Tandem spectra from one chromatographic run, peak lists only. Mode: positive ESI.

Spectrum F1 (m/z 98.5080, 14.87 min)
mz  Relative [%]
96.005  100
87.000  95
77.994  11
90.945  7
86.005  5

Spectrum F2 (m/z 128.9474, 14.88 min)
mz  Relative [%]
128.945  100
90.946  24
112.952  16
106.989  14

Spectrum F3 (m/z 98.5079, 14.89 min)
mz  Relative [%]
87.000  100
96.004  88
97.006  6
77.994  5
95.008  4

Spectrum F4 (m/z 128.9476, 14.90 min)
mz  Relative [%]
128.948  100
119.957  18
106.939  14
117.943  14
88.954  11
105.905  8

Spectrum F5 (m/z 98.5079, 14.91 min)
mz  Relative [%]
87.000  100
96.005  83
77.994  9
90.943  6
97.007  3
85.999  3

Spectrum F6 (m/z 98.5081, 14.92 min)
mz  Relative [%]
86.999  100
96.005  75
77.994  10
97.005  6
90.942  5

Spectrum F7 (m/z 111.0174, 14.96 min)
mz  Relative [%]
87.000  100
96.006  53
99.944  45
90.942  23
77.997  12
108.956  11
100.941  10
87.999  6
105.013  4
86.003  4
89.933  4
98.013  3

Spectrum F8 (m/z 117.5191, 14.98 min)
mz  Relative [%]
87.000  100
96.005  34
113.961  16
97.007  10
86.002  8
87.999  6
107.009  6
90.944  5
77.995  4
115.936  3
106.011  3

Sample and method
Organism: Citrus sinensis
Instrument: maXis 4G
Study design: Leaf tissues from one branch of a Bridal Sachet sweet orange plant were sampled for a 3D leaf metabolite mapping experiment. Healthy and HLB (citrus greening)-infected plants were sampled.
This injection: extract: ethanol (100%); material: leaf
Study: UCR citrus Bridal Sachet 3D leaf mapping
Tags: citrus, orange, HLB, greening, leaf
